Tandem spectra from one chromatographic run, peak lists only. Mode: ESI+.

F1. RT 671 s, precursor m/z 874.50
859.4480;100,853.4255;84,857.3318;78,863.4424;75
853.4883;75,858.4650;72,864.4156;69,867.4523;69
871.4102;66,861.4581;66,852.5104;66,852.9880;63
852.5574;62,869.5250;56,862.4352;53,866.1276;50
866.9249;50,854.4106;50

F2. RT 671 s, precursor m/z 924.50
917.4744;100,913.4478;67,919.4237;41,921.4813;35
908.2451;35,918.4880;34,905.4760;33,913.8072;31
901.4624;29,902.6999;28,915.4973;26,907.2361;26
916.7095;25,905.3558;24,920.3505;23,914.0190;23
914.4733;23,911.3864;23

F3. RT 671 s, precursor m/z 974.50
957.4427;100,961.9397;79,964.9730;64,972.0117;63
960.4409;63,953.2081;63,965.5209;58,959.4467;58
951.9566;58,955.2759;57,961.5155;55,951.5085;53
965.2493;52,957.7917;52,969.4497;50,961.3994;50
969.2374;48,957.6667;47

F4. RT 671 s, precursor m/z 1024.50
1005.5417;100,1011.6168;63,1002.5117;62,1016.6425;44
1022.5515;44,1021.4651;44,1017.6390;44,1010.5659;41
1020.6792;39,1020.4581;35,1004.4077;35,1003.5401;34
998.4099;34,1008.5247;33,1004.0806;33,1003.4184;33
1011.4446;32,1001.5045;32

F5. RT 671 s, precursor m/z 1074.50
1056.5903;100,1060.5109;83,1053.5519;79,1061.3313;71
1065.5280;59,1071.5310;57,1065.5781;54,1072.4337;48
1052.4037;48,1062.9326;46,1052.1901;46,1069.9420;42
1066.5648;42,1068.4774;40,1054.5637;38,1055.5862;38
1052.6132;38,1055.0734;37

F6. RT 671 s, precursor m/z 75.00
59.0482;100,53.0020;16,69.0419;15,60.0474;15
53.0387;13,70.0626;10,53.9993;6,60.0761;6
61.0318;6,57.0380;5,65.0368;4,58.0282;4
55.0556;4,51.0232;4

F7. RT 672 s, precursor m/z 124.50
118.0878;100,58.0660;71,59.0499;61,77.0383;59
73.0637;50,65.0387;47,121.0959;32,122.0944;30
121.0301;30,119.0630;30,79.0557;27,107.0721;27
91.0531;26,108.0786;25,58.0418;25,103.0577;25
120.0819;23,114.0913;23

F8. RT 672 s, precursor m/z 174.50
130.0657;100,131.0698;16,172.0781;13,149.0268;9
158.0936;7,135.1021;7,143.0762;6,162.1117;6
163.0396;6,153.0911;5,170.0954;4,117.0624;4
128.0519;4,171.1485;4,167.0659;4,84.9569;4
77.0395;4,93.0696;4

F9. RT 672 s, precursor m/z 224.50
205.1608;100,149.0231;96,212.1663;45,220.1811;43
130.0664;38,214.0921;33,111.1166;28,159.0699;28
114.1298;22,206.1672;22,207.1671;22,177.1241;20
215.1403;20,207.0306;20,91.0557;19,131.0835;19
213.1775;18,141.0015;18

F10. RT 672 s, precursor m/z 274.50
149.0216;100,150.0248;14,85.0269;12,229.1416;8
205.0849;6,201.0469;4,161.0950;3,57.0696;3
121.0272;3,270.2813;3,257.1896;3

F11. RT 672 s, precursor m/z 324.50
310.1955;100,315.1314;66,273.1673;45,112.8932;41
215.1140;40,307.1406;37,287.1417;36,85.0271;34
229.1470;31,313.1523;28,269.1284;28,301.1474;28
309.2257;27,311.2071;26,98.9829;26,241.1283;24
302.1378;22,119.0722;21

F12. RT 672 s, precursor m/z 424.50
405.2263;100,413.2272;85,385.2030;83,223.1688;69
221.0806;65,401.1812;61,185.1186;61,412.2558;60
133.0865;57,149.0209;56,207.0330;55,295.1045;51
407.2465;50,407.1791;48,419.1915;46,187.1467;44
112.8929;43,402.1848;42

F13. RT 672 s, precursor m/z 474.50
464.2138;100,341.0175;56,445.1213;52,429.0859;40
465.2171;36,446.1216;26,221.0832;23,297.1189;23
369.1274;23,447.1166;22,471.2161;21,342.0169;19
430.0964;18,295.1019;18,147.0638;17,455.1604;14
431.0896;13,453.2054;13

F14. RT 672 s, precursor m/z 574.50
551.2269;100,561.2055;62,563.2032;59,565.2543;56
559.4801;53,558.3571;50,572.2628;37,391.1565;35
567.2030;35,571.3117;35,561.3373;33,562.4917;32
221.1393;27,568.2665;27,569.1929;25,563.3351;25
371.1178;25,553.2193;24

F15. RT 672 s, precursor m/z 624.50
610.1895;100,355.0728;79,611.1946;68,612.1840;41
356.0668;40,615.4494;29,611.2773;23,609.2946;23
619.2717;23,221.0832;21,357.0731;21,281.0519;19
282.0606;18,615.2218;17,622.2604;16,607.2532;15
601.3022;15,605.3869;14

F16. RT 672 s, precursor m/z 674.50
663.3039;100,664.3055;85,429.0861;82,666.3309;81
655.2896;63,649.2674;63,341.0198;62,669.2289;60
657.3626;59,667.2027;57,670.3324;53,657.2518;53
665.3581;51,653.3395;51,661.2141;47,660.3477;46
659.3309;45,431.0843;43

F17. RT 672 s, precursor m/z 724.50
701.3732;100,719.2300;93,702.3713;86,713.3245;85
709.3773;82,719.2908;80,720.3804;77,705.3278;68
706.4012;65,722.2086;63,710.3465;60,703.2999;57
722.2857;54,715.3549;54,711.2834;49,711.3416;49
701.3046;49,705.4103;48

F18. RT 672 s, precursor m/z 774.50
761.3932;100,753.3823;93,757.3689;76,762.4219;71
759.3800;64,769.4210;55,759.2214;54,761.2243;53
752.4393;52,772.2667;44,764.4638;37,760.2295;37
755.3303;35,771.3516;34,758.2301;29,770.3309;27
763.4436;27,729.4100;26

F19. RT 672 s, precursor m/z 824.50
803.4226;100,802.3772;95,817.4175;76,812.5038;62
803.3007;61,813.3923;55,817.4845;55,806.2960;55
824.4935;49,815.0035;48,812.4011;48,809.2966;48
809.4153;48,120.0768;48,801.4574;48,818.5037;45
822.5961;42,822.3131;41

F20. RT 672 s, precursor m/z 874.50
855.1487;100,865.4637;100,852.5136;99,854.4761;92
864.1182;83,853.4985;83,856.9071;79,869.3984;76
867.4108;75,863.3088;75,861.3784;75,859.5588;75
827.5252;73,859.4417;67,868.3263;67,868.2347;67
855.5173;66,870.8148;59

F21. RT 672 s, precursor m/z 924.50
913.4759;100,920.5190;68,905.3723;62,919.4429;58
902.5267;51,907.2532;50,917.4697;48,903.4678;46
922.5421;40,770.3879;36,921.4100;36,907.3605;34
921.4929;32,906.4919;32,905.5446;32,905.4590;28
905.9686;28,924.5033;26

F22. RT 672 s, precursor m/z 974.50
957.4777;100,965.5482;93,969.3920;80,960.1796;51
971.4149;49,961.4709;47,958.4980;47,968.7959;45
965.1572;45,955.6077;44,968.3787;43,950.9321;41
957.9972;40,972.6061;37,966.6846;37,971.5712;33
967.0911;33,969.5955;33

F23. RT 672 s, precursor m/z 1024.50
1003.5124;100,1001.4862;83,1005.1101;66,1022.0196;52
1020.2551;48,1019.1398;45,1016.9044;43,1003.3532;42
1001.6078;38,996.3697;38,1004.0269;36,1012.1502;33
1019.8621;29,1009.1308;29,1019.3577;29,1017.3972;29
1017.6630;29,1015.4792;28

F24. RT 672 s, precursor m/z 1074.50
1055.6211;100,1062.6710;98,1065.6422;98,1058.1888;87
1065.5427;85,1057.6630;79,1061.6127;79,1068.6244;69
1061.5190;69,1068.1781;69,1071.3295;66,1068.4921;58
1064.5419;58,1060.0902;56,1058.4799;52,1068.5566;48
1062.4072;48,1066.5121;48

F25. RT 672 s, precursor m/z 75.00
59.0491;100,53.0016;24,61.0335;15,58.8712;11
53.0390;10,70.0650;10,69.0457;8,60.0442;8
60.0795;5,73.0608;5,50.0177;4,66.0401;3
55.0546;3,55.0141;3

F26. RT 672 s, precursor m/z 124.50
118.0881;100,59.0499;48,73.0651;35,121.0309;31
72.0807;20,58.0669;19,65.0387;17,55.0555;15
109.0690;14,91.0552;13,83.0516;12,116.0670;12
108.0817;12,59.0732;11,83.0842;11,56.0496;10
79.0536;10,122.0984;8

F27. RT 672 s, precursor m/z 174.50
130.0636;100,172.0733;22,149.0217;17,163.0389;13
131.0659;11,135.1023;10,170.1005;9,73.0639;9
171.1435;7,159.0838;7,141.9576;6,89.0582;5
156.0797;5,107.0804;5,84.9590;5,135.0415;5
167.0913;5,151.1040;5

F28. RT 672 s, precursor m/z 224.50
205.1570;100,149.0210;89,212.1642;48,159.0641;34
220.1822;29,206.1587;24,194.1524;23,129.0676;23
217.1049;20,207.1710;18,203.0593;18,130.0652;18
195.1391;17,93.0673;17,172.0715;17,203.1352;17
149.1325;16,222.1074;15

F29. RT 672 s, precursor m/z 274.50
149.0232;100,150.0277;14,85.0286;14,121.0291;6
205.0857;5,229.1456;5,57.0702;4,263.1368;4

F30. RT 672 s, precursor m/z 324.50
310.2011;100,255.1178;38,311.1993;34,287.1475;34
301.1307;32,223.1656;29,185.1223;27,229.1464;26
274.1604;26,85.0297;26,269.1317;26,313.1566;25
215.1144;25,112.8959;24,315.1349;23,308.2200;22
225.1032;20,319.0907;20

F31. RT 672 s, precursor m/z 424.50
405.2261;100,223.1673;69,221.0808;56,295.1001;56
207.0303;51,408.3194;47,385.2006;46,406.2251;46
391.2623;43,403.2122;39,413.1914;36,415.1519;36
185.1172;34,279.1680;34,409.1886;32,401.1736;32
419.2083;31,414.2939;31

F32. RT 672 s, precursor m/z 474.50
464.2142;100,341.0145;58,445.1197;50,429.0880;42
465.2207;36,297.1208;29,447.1171;25,369.1170;23
147.0634;21,430.0912;21,446.1249;19,462.1575;18
453.2200;17,207.0300;16,342.0166;14,221.0814;13
464.1176;12,461.1941;11

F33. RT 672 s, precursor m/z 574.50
571.3021;100,563.2131;78,561.4897;78,569.2948;71
551.2279;67,561.1909;66,565.2574;55,567.1887;46
562.2312;42,559.4753;41,555.2903;37,567.2425;36
557.4436;35,564.3608;34,563.2929;30,552.2238;30
572.3088;29,133.0826;28

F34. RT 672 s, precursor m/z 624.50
610.1851;100,611.1822;59,355.0692;58,612.1877;32
609.2747;26,281.0504;23,604.2061;21,356.0734;20
619.2912;17,621.2697;17,357.0683;16,613.1896;15
615.2548;15,622.3222;15,615.4095;15,221.0844;15
617.4642;14,415.0446;14

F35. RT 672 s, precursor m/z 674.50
666.3187;100,667.3141;90,663.3103;81,671.3377;53
657.3527;53,429.0848;51,668.3741;50,669.2909;43
664.4805;43,653.3226;43,664.3090;42,650.3800;39
299.1366;39,651.3497;33,657.2186;32,655.3571;31
663.4127;30,659.2596;30

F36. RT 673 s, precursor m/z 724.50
707.3225;100,699.7850;52,711.3465;46,715.4028;44
708.3632;44,722.2406;43,713.3480;42,716.3594;40
705.4130;40,719.4018;40,709.3290;40,718.4391;36
701.2915;36,717.3889;32,701.3621;32,718.2423;30
715.3453;30,710.3615;30

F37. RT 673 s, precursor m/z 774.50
759.2280;100,760.2112;72,769.4026;63,759.3748;56
758.2371;54,771.3492;48,762.4189;48,735.3762;47
762.2161;43,753.3719;43,375.1949;41,757.3813;35
755.3229;35,752.2986;35,491.1237;33,766.2217;30
764.4438;30,761.2144;30

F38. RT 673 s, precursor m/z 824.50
801.4048;100,815.3862;80,817.4116;66,821.4809;52
819.4211;52,810.3661;51,821.3096;47,806.4131;46
808.5131;42,816.4905;40,821.9229;38,820.3315;37
820.7007;37,818.3315;37,816.3088;37,803.4090;37
801.6519;37,795.8805;37

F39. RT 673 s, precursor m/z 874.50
870.4486;100,858.4593;81,860.7205;79,861.4338;68
865.8153;64,859.4271;61,857.4532;58,856.4041;58
871.2467;53,861.0473;52,868.5059;50,860.4453;47
863.0726;47,853.3887;47,861.5032;47,871.4395;44
863.3861;44,853.4445;41

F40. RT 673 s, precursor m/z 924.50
917.4754;100,921.4958;59,913.4274;58,907.4642;41
912.5461;41,922.9941;38,915.6387;38,904.5851;37
920.4688;35,918.4935;33,922.0033;28,914.4262;27
912.4498;27,908.1285;27,912.8026;27,912.2816;24
918.1010;24,906.4477;24

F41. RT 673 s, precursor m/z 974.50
957.4717;100,965.1340;72,961.8364;71,963.3679;63
964.8645;55,963.3311;52,951.6360;47,688.3870;44
963.9580;42,950.0021;42,951.3697;42,972.2231;40
960.1340;40,786.4165;38,961.5776;37,962.4905;37
960.5016;37,959.8890;37

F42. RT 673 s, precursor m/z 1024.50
1001.4749;100,1021.5271;54,1019.4860;50,1002.4931;50
1022.4988;48,1007.5152;48,1019.6448;46,1008.4136;46
1005.5005;46,1009.5425;44,1019.9033;42,1002.6274;39
1003.5188;38,998.2250;37,1020.1367;33,1009.8162;33
1017.3457;33,1018.3189;33

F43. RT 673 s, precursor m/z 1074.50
1065.5653;100,1068.5574;58,1066.6289;56,1065.0098;46
1062.8655;46,1072.2260;42,1060.9354;42,1053.5292;42
1067.3796;42,1051.5647;37,1054.6401;37,1053.0519;37
1060.7067;35,1060.3347;35,1051.7253;35,1058.5618;35
1067.5465;33,1055.4796;32

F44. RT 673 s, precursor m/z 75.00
59.0482;100,53.0028;16,69.0446;12,53.0376;12
61.0404;10,70.0659;8,65.0397;7,56.0506;7
72.0479;6,50.0158;6,68.0497;5,61.0268;4

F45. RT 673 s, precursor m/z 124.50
59.0496;100,118.0860;93,58.0650;58,73.0646;55
121.0329;42,107.0712;37,93.0570;27,108.0803;25
65.0392;24,84.0450;24,121.0712;21,91.0549;20
71.0493;20,59.0729;20,72.0801;18,120.0857;18
57.0702;18,56.0495;17

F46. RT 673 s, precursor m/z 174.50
130.0640;100,131.0678;12,172.0730;12,103.0521;7
149.0226;7,132.0711;6,165.0654;5,135.0427;5
146.0860;4,162.1078;4,93.0670;4,135.0991;4
153.1271;4,77.0378;4,143.0699;4,133.0931;4
164.1409;4,117.0583;3

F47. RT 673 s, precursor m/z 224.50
205.1564;100,149.0215;68,220.1812;42,206.1649;32
207.1676;23,159.0676;23,212.1658;21,131.0919;20
219.1703;19,217.1034;18,209.1435;17,141.0006;16
177.1252;16,165.0658;16,130.0658;15,203.0591;15
149.1313;14,93.0693;13

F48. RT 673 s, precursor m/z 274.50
149.0232;100,229.1429;12,150.0270;12,85.0275;9
205.0874;8,255.2405;3,57.0692;3,270.2827;3
121.0291;3

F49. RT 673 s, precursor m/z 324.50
310.2019;100,315.1388;79,273.1721;58,313.1614;49
229.1414;43,313.1125;38,112.8965;36,301.1382;36
251.1343;36,296.1747;35,283.1727;33,299.1353;33
312.2151;32,317.1174;31,311.2102;31,300.1123;30
316.1234;28,255.1077;28

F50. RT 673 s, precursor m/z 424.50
405.2239;100,223.1657;76,385.2043;50,421.1259;45
401.1654;44,414.2939;40,221.0831;38,421.2339;36
415.3133;35,411.1867;35,341.0171;35,419.2405;34
281.0490;33,402.2386;32,402.1731;32,393.1975;30
422.3083;30,397.1984;29

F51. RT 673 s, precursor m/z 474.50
464.2123;100,341.0155;52,445.1134;49,465.2178;43
429.0856;33,446.1222;30,297.1206;27,453.2094;17
221.0844;16,462.1520;16,430.0892;15,369.1269;13
147.0641;13,342.0194;13,431.0782;11,298.1248;11
293.1701;11,295.1034;11

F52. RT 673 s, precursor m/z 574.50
567.2827;100,551.2281;79,569.3108;69,558.3438;61
562.3536;58,565.2560;55,553.2119;54,553.3231;53
555.2718;50,563.1952;46,561.3650;43,215.1300;40
552.2185;38,559.1242;36,554.3052;36,133.0856;35
561.1454;35,552.8467;33

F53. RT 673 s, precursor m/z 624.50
610.1821;100,355.0662;66,612.1840;61,611.1782;37
609.2753;28,356.0663;27,608.4089;23,621.2460;22
613.3391;22,606.3591;21,617.4728;20,613.4225;19
221.0848;19,604.3712;18,613.1768;17,605.2462;17
615.4342;17,357.0671;16

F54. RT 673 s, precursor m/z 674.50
667.3424;100,341.0157;85,662.3629;80,669.2720;78
669.3389;78,651.2055;64,657.3399;62,665.3065;59
658.4150;59,663.4170;57,429.0910;56,667.2429;54
671.3165;49,661.4951;48,299.1364;45,666.3603;43
664.4186;41,657.2003;40

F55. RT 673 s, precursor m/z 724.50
701.3691;100,713.3526;94,705.3185;88,702.3691;81
722.2137;68,714.4199;68,703.3914;60,715.3401;54
320.7329;43,720.4089;42,713.4475;37,717.2360;35
708.3342;32,707.3224;30,704.3334;30,699.2938;30
722.4756;28,721.4176;28

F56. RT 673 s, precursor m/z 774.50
760.4537;100,755.3574;90,758.2375;83,770.4415;66
767.4117;55,759.2217;53,771.3738;49,761.2127;49
766.4191;45,769.3436;44,764.4416;43,760.2180;40
751.3135;39,767.3135;38,753.3369;38,758.3624;38
763.2910;36,756.4389;34

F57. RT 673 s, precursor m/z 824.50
818.4205;100,817.4152;88,815.3875;82,808.4821;82
819.4219;73,812.9535;70,805.4087;67,803.4260;67
809.9125;62,801.3646;61,801.4680;58,820.0009;53
820.9394;44,813.4133;41,816.2039;41,816.4987;41
812.7056;41,806.2287;41

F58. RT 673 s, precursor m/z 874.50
861.4677;100,860.5626;53,858.4634;45,856.5427;43
869.3293;40,871.4255;37,869.4335;33,870.4465;33
857.3505;33,853.5342;33,857.4913;30,868.9163;30
868.6725;30,846.3193;30,856.2305;30,855.3977;30
859.4946;28,729.4183;27

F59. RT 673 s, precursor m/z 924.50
918.4756;100,914.4643;68,913.4219;66,921.5231;56
906.4779;56,902.1796;55,911.4226;51,919.5521;50
905.4980;50,917.4706;44,905.3807;44,920.4767;42
913.5521;42,906.2603;38,921.4614;36,902.5052;36
904.5482;35,902.3939;35

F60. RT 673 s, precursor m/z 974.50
964.8323;100,957.4825;98,960.5016;91,965.5331;82
955.4537;61,968.1015;60,971.6482;55,961.3874;50
969.5147;50,969.7698;50,951.4738;50,965.0735;45
961.5623;45,951.3672;45,964.3426;44,972.5986;44
969.2501;41,957.5865;41

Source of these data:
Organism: Homo sapiens
MS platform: TripleTOF 5600+
Clinical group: NASH with hepatocellular carcinoma
Material: serum
Method: SWATH positive mode
Title: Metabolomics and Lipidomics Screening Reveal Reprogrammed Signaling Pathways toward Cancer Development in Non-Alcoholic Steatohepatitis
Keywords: NASH, HCC, Cancer, Metabolomics
MassIVE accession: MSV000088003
